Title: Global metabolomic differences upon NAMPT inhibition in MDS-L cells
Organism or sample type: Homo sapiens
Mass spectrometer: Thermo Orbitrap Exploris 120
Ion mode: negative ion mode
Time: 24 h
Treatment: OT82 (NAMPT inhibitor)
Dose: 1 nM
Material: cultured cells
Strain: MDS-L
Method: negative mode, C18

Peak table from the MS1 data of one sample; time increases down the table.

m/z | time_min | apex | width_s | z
113.024 | 2.42 | 6.3e4 | 6 | -
521.219 | 2.42 | 5.9e4 | 1 | -
538.379 | 2.42 | 3.7e4 | 2 | -
511.313 | 2.42 | 3.3e4 | 2 | -
402.141 | 2.42 | 3.7e4 | 2 | -
80.975 | 2.42 | 3.7e4 | 1 | -
171.066 | 2.43 | 5.4e4 | 8 | -
183.066 | 2.43 | 4.6e4 | 3 | -
398.258 | 2.43 | 4.1e4 | 2 | -
289.129 | 2.43 | 3.9e4 | 14 | -
264.161 | 2.43 | 3.8e4 | 3 | -
68.002 | 2.43 | 3.5e4 | 2 | -
543.481 | 2.43 | 1.0e5 | 2 | 1
122.023 | 2.43 | 4.3e4 | 3 | -
731.436 | 2.43 | 4.0e4 | 2 | -
128.933 | 2.43 | 3.8e4 | 2 | -
69.009 | 2.43 | 3.4e4 | 2 | -
417.211 | 2.43 | 3.0e4 | 3 | -
331.140 | 2.43 | 3.0e4 | 2 | -
580.339 | 2.44 | 2.4e5 | 1 | 1
141.924 | 2.44 | 5.0e4 | 6 | -
808.514 | 2.44 | 4.3e4 | 4 | -
117.019 | 2.44 | 3.4e4 | 2 | -
116.910 | 2.44 | 3.1e4 | 2 | -
450.297 | 2.44 | 5.3e4 | 8 | -
466.310 | 2.44 | 5.3e4 | 2 | -
523.206 | 2.44 | 4.5e4 | 2 | -
95.952 | 2.44 | 4.3e4 | 3 | -
137.024 | 2.44 | 4.1e4 | 2 | -
121.944 | 2.44 | 3.9e4 | 3 | -
505.375 | 2.45 | 1.8e5 | 2 | -
429.213 | 2.45 | 1.4e5 | 9 | -
248.582 | 2.45 | 1.3e5 | 4 | -
301.166 | 2.45 | 1.3e5 | 2 | -
607.443 | 2.45 | 1.1e5 | 2 | -
281.173 | 2.45 | 9.7e4 | 1 | -
673.563 | 2.45 | 8.0e4 | 2 | -
297.280 | 2.45 | 7.0e4 | 4 | -
214.189 | 2.45 | 6.3e4 | 2 | -
301.129 | 2.45 | 6.0e4 | 3 | -
339.140 | 2.45 | 5.8e4 | 1 | -
673.481 | 2.45 | 5.3e4 | 3 | -
185.045 | 2.45 | 5.3e4 | 2 | -
361.187 | 2.45 | 1.3e5 | 2 | -
79.030 | 2.45 | 1.2e5 | 1 | -
399.975 | 2.45 | 3.8e4 | 5 | -
699.497 | 2.45 | 3.0e4 | 2 | -
299.259 | 2.46 | 3.9e5 | 2 | 1
337.143 | 2.46 | 1.1e5 | 2 | -
347.171 | 2.46 | 8.4e4 | 2 | -
367.223 | 2.46 | 7.5e4 | 3 | -
85.004 | 2.46 | 4.1e4 | 1 | -
495.318 | 2.46 | 3.9e4 | 8 | -
595.372 | 2.46 | 3.1e4 | 2 | -
231.051 | 2.46 | 5.9e4 | 5 | -
612.331 | 2.46 | 4.4e4 | 3 | -
425.327 | 2.46 | 3.4e4 | 2 | -
84.009 | 2.46 | 3.1e4 | 2 | -
297.244 | 2.46 | 3.8e5 | 2 | -
447.064 | 2.46 | 1.1e5 | 2 | -
392.284 | 2.46 | 5.3e4 | 3 | -
455.276 | 2.46 | 5.2e4 | 5 | -
845.534 | 2.47 | 5.0e4 | 2 | -
233.103 | 2.47 | 3.7e4 | 2 | -
135.043 | 2.47 | 3.1e4 | 2 | -
116.947 | 2.47 | 3.0e4 | 2 | -
118.016 | 2.48 | 1.1e5 | 47 | -
298.247 | 2.48 | 1.0e5 | 2 | -
207.012 | 2.48 | 5.8e4 | 10 | -
80.002 | 2.48 | 5.2e4 | 6 | -
303.109 | 2.48 | 5.0e4 | 4 | -
217.108 | 2.48 | 4.9e4 | 1 | -
387.294 | 2.48 | 4.8e4 | 23 | -
257.847 | 2.48 | 4.4e4 | 4 | -
227.129 | 2.48 | 4.0e4 | 1 | -
404.328 | 2.48 | 3.7e4 | 2 | -
257.067 | 2.48 | 3.4e4 | 3 | -
569.282 | 2.48 | 3.3e4 | 2 | -
243.160 | 2.48 | 3.0e4 | 2 | -
136.863 | 2.48 | 3.2e5 | 45 | -
669.298 | 2.48 | 2.4e5 | 25 | -
269.212 | 2.48 | 1.7e5 | 2 | -
267.144 | 2.48 | 1.1e5 | 2 | -
331.140 | 2.48 | 6.0e4 | 5 | -
75.009 | 2.48 | 3.9e4 | 3 | -
627.538 | 2.48 | 3.1e4 | 3 | -
124.002 | 2.48 | 3.0e4 | 3 | -
156.912 | 2.49 | 6.1e4 | 21 | -
171.030 | 2.49 | 4.0e4 | 2 | -
299.202 | 2.49 | 2.5e5 | 2 | 1
629.497 | 2.49 | 1.6e5 | 1 | 1
255.088 | 2.49 | 1.4e5 | 4 | -
115.004 | 2.49 | 5.7e4 | 2 | -
156.991 | 2.49 | 3.9e4 | 6 | -
564.250 | 2.49 | 3.3e4 | 2 | -
94.981 | 2.50 | 1.5e5 | 68 | -
241.996 | 2.50 | 7.1e4 | 4 | -
248.973 | 2.50 | 4.4e4 | 11 | -
71.014 | 2.50 | 3.7e4 | 4 | -
369.301 | 2.50 | 1.3e5 | 2 | -
450.271 | 2.50 | 1.1e5 | 8 | -
153.869 | 2.50 | 8.9e4 | 6 | -
551.363 | 2.50 | 7.5e4 | 2 | -
137.024 | 2.50 | 4.6e4 | 3 | -
445.336 | 2.50 | 3.8e4 | 4 | -
633.459 | 2.50 | 3.6e4 | 2 | -
368.193 | 2.50 | 3.5e4 | 2 | -
343.177 | 2.50 | 3.4e4 | 2 | -
110.976 | 2.51 | 1.1e5 | 3 | -
447.236 | 2.51 | 5.9e4 | 2 | -
779.517 | 2.51 | 5.2e4 | 7 | -
122.976 | 2.51 | 4.2e4 | 14 | -
341.270 | 2.51 | 4.2e4 | 3 | -
616.358 | 2.51 | 3.4e4 | 4 | -
513.238 | 2.51 | 3.0e4 | 2 | -
271.228 | 2.51 | 3.6e5 | 2 | 1
225.186 | 2.51 | 3.3e5 | 4 | 1
159.942 | 2.51 | 9.9e4 | 11 | -
68.014 | 2.51 | 6.3e4 | 11 | -
373.297 | 2.51 | 4.1e4 | 8 | -
220.968 | 2.51 | 3.8e4 | 3 | -
180.957 | 2.51 | 3.6e4 | 4 | -
451.325 | 2.51 | 3.3e4 | 4 | -
776.552 | 2.51 | 3.0e4 | 2 | -
135.971 | 2.51 | 1.1e5 | 13 | -
128.942 | 2.51 | 4.8e4 | 6 | -
515.282 | 2.51 | 4.1e4 | 4 | -
135.043 | 2.51 | 3.3e4 | 2 | -
555.481 | 2.52 | 1.4e5 | 3 | 1
113.024 | 2.52 | 4.5e4 | 4 | -
320.190 | 2.52 | 4.5e4 | 4 | -
424.274 | 2.52 | 4.2e4 | 6 | -
68.002 | 2.52 | 3.5e4 | 3 | -
145.027 | 2.52 | 3.3e4 | 2 | -
854.592 | 2.52 | 3.3e4 | 3 | -
315.109 | 2.52 | 3.3e4 | 2 | -
249.153 | 2.52 | 5.2e4 | 4 | -
69.009 | 2.52 | 5.2e4 | 19 | -
339.236 | 2.52 | 4.9e4 | 2 | -
479.356 | 2.52 | 3.2e4 | 4 | -
113.061 | 2.52 | 3.1e4 | 2 | -
564.344 | 2.53 | 3.0e5 | 2 | 1
301.217 | 2.53 | 1.8e5 | 1 | -
243.124 | 2.53 | 4.7e4 | 6 | -
116.946 | 2.53 | 4.5e4 | 10 | -
128.933 | 2.53 | 4.2e4 | 3 | -
149.945 | 2.53 | 3.7e4 | 2 | -
233.103 | 2.53 | 3.4e4 | 2 | -
301.093 | 2.53 | 3.2e4 | 4 | -
275.114 | 2.53 | 3.2e4 | 2 | -
443.259 | 2.53 | 6.8e4 | 19 | -
698.471 | 2.53 | 4.4e4 | 2 | -
166.023 | 2.53 | 3.8e4 | 4 | -
366.222 | 2.54 | 2.0e5 | 4 | -
497.093 | 2.54 | 7.6e4 | 1 | -
165.041 | 2.54 | 6.0e4 | 2 | -
135.945 | 2.54 | 5.8e4 | 10 | -
122.025 | 2.54 | 3.8e4 | 3 | -
239.060 | 2.54 | 3.3e5 | 1 | -
223.028 | 2.54 | 1.1e5 | 2 | -
344.175 | 2.54 | 7.7e4 | 6 | -
147.019 | 2.54 | 5.5e4 | 11 | -
405.286 | 2.54 | 4.7e4 | 6 | -
242.176 | 2.54 | 4.4e4 | 4 | -
590.267 | 2.54 | 4.1e4 | 11 | -
673.481 | 2.54 | 3.9e4 | 4 | -
741.527 | 2.54 | 3.0e4 | 3 | -
181.018 | 2.54 | 3.0e4 | 4 | -
513.366 | 2.55 | 4.9e4 | 3 | -
715.511 | 2.55 | 4.8e4 | 9 | -
96.009 | 2.55 | 3.0e4 | 5 | -
521.387 | 2.55 | 5.5e4 | 2 | -
487.268 | 2.55 | 4.8e4 | 5 | -
612.331 | 2.55 | 4.8e4 | 12 | -
223.020 | 2.55 | 4.2e4 | 3 | -
141.924 | 2.55 | 4.2e4 | 7 | -
299.114 | 2.55 | 3.7e4 | 3 | -
701.540 | 2.55 | 3.6e4 | 4 | -
116.893 | 2.55 | 3.1e4 | 3 | -
473.385 | 2.56 | 2.5e5 | 37 | -
367.270 | 2.56 | 8.5e4 | 19 | -
383.317 | 2.56 | 5.4e4 | 2 | -
185.045 | 2.56 | 5.3e4 | 10 | -
298.247 | 2.56 | 5.0e4 | 4 | -
201.040 | 2.56 | 4.8e4 | 2 | -
94.925 | 2.56 | 4.7e4 | 2 | -
808.513 | 2.56 | 4.5e4 | 4 | -
399.975 | 2.56 | 4.4e4 | 11 | -
313.275 | 2.56 | 4.2e4 | 3 | -
179.056 | 2.56 | 4.0e4 | 7 | -
698.974 | 2.56 | 3.9e4 | 2 | -
538.377 | 2.56 | 3.1e4 | 3 | -
543.481 | 2.56 | 2.0e5 | 2 | 1
408.268 | 2.56 | 9.9e4 | 5 | -
299.149 | 2.56 | 7.1e4 | 5 | -
775.549 | 2.56 | 6.6e4 | 6 | 1
837.543 | 2.56 | 5.9e4 | 2 | -
257.139 | 2.56 | 5.3e4 | 5 | -
176.884 | 2.56 | 5.1e4 | 2 | -
227.129 | 2.56 | 4.0e4 | 2 | -
377.273 | 2.56 | 3.7e4 | 2 | -
357.247 | 2.56 | 3.2e4 | 2 | -
83.025 | 2.56 | 1.5e5 | 1 | -
273.135 | 2.56 | 7.3e4 | 3 | -
472.258 | 2.56 | 5.7e4 | 3 | -
687.578 | 2.56 | 5.4e4 | 4 | -
301.129 | 2.56 | 5.1e4 | 33 | -
155.035 | 2.56 | 3.8e4 | 2 | -
311.259 | 2.56 | 3.2e4 | 2 | -
339.290 | 2.57 | 1.7e5 | 2 | 1
469.293 | 2.57 | 6.0e4 | 6 | -
155.071 | 2.57 | 4.3e4 | 5 | -
221.800 | 2.57 | 4.1e4 | 2 | -
450.297 | 2.57 | 3.3e4 | 7 | -
126.905 | 2.57 | 6.4e4 | 9 | -
749.527 | 2.57 | 3.8e4 | 7 | -
211.061 | 2.57 | 3.3e4 | 2 | -
269.103 | 2.57 | 3.3e4 | 3 | -
731.437 | 2.58 | 3.9e4 | 5 | -
343.140 | 2.58 | 3.5e4 | 4 | -
113.024 | 2.58 | 3.3e4 | 2 | -
315.109 | 2.58 | 3.2e4 | 2 | -
373.187 | 2.58 | 3.2e4 | 2 | -
122.024 | 2.58 | 3.0e4 | 3 | -
510.263 | 2.58 | 3.8e4 | 2 | -
240.077 | 2.58 | 3.8e4 | 3 | -
587.339 | 2.59 | 4.2e5 | 33 | -
533.352 | 2.59 | 3.4e5 | 36 | -
611.384 | 2.59 | 1.5e5 | 36 | 1
598.370 | 2.59 | 5.2e4 | 3 | -
145.039 | 2.59 | 4.9e4 | 4 | -
677.449 | 2.59 | 4.7e4 | 16 | -
242.176 | 2.59 | 4.6e4 | 5 | -
149.945 | 2.59 | 3.6e4 | 5 | -
369.267 | 2.59 | 3.6e4 | 7 | -
614.358 | 2.59 | 2.5e5 | 27 | -
99.926 | 2.59 | 2.3e5 | 1 | -
251.202 | 2.59 | 9.7e4 | 2 | -
678.297 | 2.59 | 8.9e4 | 1 | -
271.082 | 2.59 | 5.1e4 | 11 | -
331.140 | 2.59 | 4.4e4 | 2 | -
213.113 | 2.59 | 3.8e4 | 4 | -
82.029 | 2.59 | 3.7e4 | 3 | -
182.989 | 2.59 | 3.4e4 | 8 | -
404.292 | 2.59 | 3.0e4 | 2 | -
392.284 | 2.60 | 4.3e4 | 5 | -
487.268 | 2.60 | 3.6e4 | 5 | -
246.106 | 2.60 | 3.5e4 | 2 | -
657.528 | 2.60 | 7.4e4 | 2 | 1
217.108 | 2.60 | 5.7e4 | 5 | -
257.067 | 2.60 | 5.2e4 | 2 | -
113.061 | 2.60 | 4.4e4 | 30 | -
285.098 | 2.60 | 4.2e4 | 4 | -
199.098 | 2.60 | 5.6e4 | 19 | -
285.134 | 2.60 | 3.5e4 | 3 | -
103.957 | 2.60 | 3.2e4 | 2 | -
135.043 | 2.60 | 3.2e4 | 4 | -
145.087 | 2.60 | 3.0e4 | 2 | -
239.202 | 2.61 | 1.2e5 | 3 | -
569.497 | 2.61 | 4.7e4 | 3 | -
521.397 | 2.61 | 3.1e4 | 3 | -
99.926 | 2.61 | 2.6e5 | 3 | -
201.040 | 2.61 | 5.1e4 | 3 | -
138.020 | 2.61 | 3.5e4 | 2 | -
168.034 | 2.62 | 4.9e4 | 24 | -
421.299 | 2.62 | 3.1e4 | 4 | -
227.129 | 2.62 | 3.7e4 | 4 | -
187.134 | 2.62 | 3.2e4 | 4 | -
534.354 | 2.63 | 1.2e5 | 19 | -
671.297 | 2.63 | 6.1e4 | 9 | -
442.266 | 2.63 | 5.6e4 | 9 | -
115.004 | 2.63 | 5.4e4 | 7 | -
773.533 | 2.63 | 5.1e4 | 7 | -
417.211 | 2.63 | 4.1e4 | 6 | -
80.002 | 2.63 | 3.9e4 | 21 | -
285.244 | 2.63 | 1.8e5 | 3 | 1
259.119 | 2.63 | 1.4e5 | 29 | -
750.544 | 2.63 | 5.6e4 | 18 | -
185.045 | 2.63 | 4.1e4 | 4 | -
748.522 | 2.64 | 2.0e5 | 16 | -
157.051 | 2.64 | 1.2e5 | 39 | -
613.560 | 2.64 | 1.1e5 | 6 | -
571.513 | 2.64 | 7.9e4 | 3 | -
175.061 | 2.64 | 6.5e4 | 24 | -
617.482 | 2.64 | 5.8e4 | 2 | -
404.328 | 2.64 | 5.6e4 | 12 | -
95.952 | 2.64 | 5.1e4 | 12 | -
711.980 | 2.64 | 5.0e4 | 3 | -
99.045 | 2.64 | 4.6e4 | 26 | -
155.071 | 2.64 | 4.3e4 | 12 | -
257.067 | 2.64 | 3.3e4 | 5 | -
241.217 | 2.64 | 1.8e5 | 2 | 1
459.351 | 2.64 | 7.3e4 | 7 | -
174.049 | 2.64 | 7.2e4 | 8 | -
257.846 | 2.64 | 5.4e4 | 2 | -
212.979 | 2.64 | 5.0e4 | 7 | -
481.302 | 2.64 | 4.7e4 | 4 | -
184.916 | 2.64 | 4.5e4 | 4 | -
539.326 | 2.64 | 4.1e4 | 11 | -
315.109 | 2.64 | 3.8e4 | 2 | -
116.912 | 2.64 | 3.6e4 | 5 | -
121.944 | 2.64 | 3.5e4 | 4 | -
495.318 | 2.64 | 3.5e4 | 2 | -
212.999 | 2.64 | 3.0e4 | 3 | -
701.539 | 2.64 | 2.9e4 | 2 | -
96.970 | 2.65 | 1.4e5 | 15 | -
85.004 | 2.65 | 5.6e4 | 26 | -
231.051 | 2.65 | 4.6e4 | 11 | -
68.002 | 2.65 | 4.0e4 | 5 | -
116.964 | 2.65 | 3.9e4 | 6 | -
145.027 | 2.65 | 3.9e4 | 3 | -
527.199 | 2.65 | 3.8e4 | 3 | -
501.398 | 2.65 | 3.4e4 | 9 | -
157.872 | 2.65 | 5.7e4 | 9 | -
343.140 | 2.65 | 4.2e4 | 3 | -
816.576 | 2.65 | 3.6e4 | 3 | -
445.336 | 2.65 | 3.5e4 | 4 | -
156.997 | 2.65 | 5.3e4 | 28 | -
223.020 | 2.65 | 4.8e4 | 18 | -
288.778 | 2.65 | 3.9e4 | 8 | -
330.292 | 2.65 | 3.7e4 | 7 | -
473.367 | 2.65 | 3.6e4 | 2 | -
571.326 | 2.65 | 3.4e4 | 2 | -
913.580 | 2.65 | 3.2e4 | 7 | -
747.518 | 2.66 | 3.6e5 | 17 | -
87.009 | 2.66 | 2.6e5 | 13 | -
408.268 | 2.66 | 7.7e4 | 2 | -
466.310 | 2.66 | 7.0e4 | 6 | -
331.140 | 2.66 | 5.3e4 | 6 | -
201.113 | 2.66 | 5.3e4 | 5 | -
409.262 | 2.66 | 5.1e4 | 2 | -
837.543 | 2.66 | 5.1e4 | 2 | -
122.025 | 2.66 | 4.9e4 | 3 | -
98.025 | 2.66 | 4.6e4 | 7 | -
313.129 | 2.66 | 4.5e4 | 2 | -
317.161 | 2.66 | 4.4e4 | 9 | -
183.066 | 2.66 | 4.0e4 | 4 | -
647.306 | 2.66 | 3.8e4 | 3 | -
538.377 | 2.66 | 3.8e4 | 2 | -
405.286 | 2.66 | 3.7e4 | 3 | -
207.106 | 2.66 | 3.6e4 | 5 | -
595.370 | 2.66 | 3.5e4 | 2 | -
116.952 | 2.66 | 3.3e4 | 3 | -
116.947 | 2.66 | 3.2e4 | 2 | -
181.014 | 2.66 | 2.9e4 | 2 | -
121.030 | 2.66 | 1.2e5 | 30 | -
100.926 | 2.66 | 5.5e4 | 10 | -
223.798 | 2.66 | 4.4e4 | 9 | -
216.096 | 2.66 | 4.1e4 | 3 | -
320.190 | 2.66 | 3.7e4 | 4 | -
451.325 | 2.66 | 3.5e4 | 2 | -
596.348 | 2.67 | 6.4e4 | 6 | -
469.293 | 2.67 | 4.7e4 | 7 | -
247.119 | 2.67 | 4.0e4 | 5 | -
158.911 | 2.67 | 3.7e4 | 3 | -
75.009 | 2.68 | 3.9e4 | 2 | -
185.013 | 2.68 | 3.5e4 | 2 | -
699.478 | 2.68 | 3.5e4 | 2 | -
243.160 | 2.68 | 4.6e4 | 6 | -
433.335 | 2.68 | 4.2e4 | 3 | -
345.155 | 2.68 | 3.7e4 | 9 | -
329.124 | 2.68 | 3.0e4 | 2 | -
135.971 | 2.69 | 1.0e5 | 9 | -
653.459 | 2.69 | 4.3e4 | 4 | -
285.134 | 2.69 | 4.3e4 | 3 | -
249.153 | 2.69 | 3.5e4 | 5 | -
269.249 | 2.69 | 3.4e4 | 2 | -
242.176 | 2.69 | 3.1e4 | 4 | -
513.237 | 2.69 | 3.1e4 | 2 | -
327.291 | 2.69 | 2.9e4 | 2 | -
211.988 | 2.69 | 4.3e4 | 7 | -
315.181 | 2.69 | 3.8e4 | 3 | -
145.027 | 2.69 | 3.6e4 | 2 | -
715.511 | 2.69 | 3.5e4 | 2 | -
635.475 | 2.69 | 9.6e4 | 2 | -
323.190 | 2.69 | 9.4e4 | 2 | -
633.528 | 2.69 | 9.3e4 | 2 | -
295.189 | 2.69 | 7.3e4 | 2 | -
257.139 | 2.69 | 4.7e4 | 26 | -
515.282 | 2.69 | 3.0e4 | 1 | -
309.205 | 2.70 | 2.0e5 | 2 | -
701.594 | 2.70 | 1.7e5 | 4 | 1
749.526 | 2.70 | 5.0e4 | 4 | -
299.114 | 2.70 | 4.4e4 | 19 | -
225.113 | 2.70 | 3.4e4 | 4 | -
429.108 | 2.70 | 1.3e5 | 2 | -
182.989 | 2.70 | 4.3e4 | 4 | -
179.056 | 2.70 | 3.9e4 | 3 | -
199.170 | 2.70 | 3.4e4 | 2 | -
408.268 | 2.71 | 6.1e4 | 3 | -
521.387 | 2.71 | 5.9e4 | 6 | -
487.268 | 2.71 | 5.5e4 | 19 | -
141.924 | 2.71 | 3.4e4 | 5 | -
698.471 | 2.71 | 3.3e4 | 1 | -
129.976 | 2.71 | 5.7e4 | 15 | -
837.543 | 2.71 | 4.3e4 | 2 | -
269.103 | 2.71 | 3.7e4 | 3 | -
299.259 | 2.72 | 1.0e5 | 3 | -
393.313 | 2.72 | 4.5e4 | 4 | -
671.298 | 2.72 | 4.2e4 | 3 | -
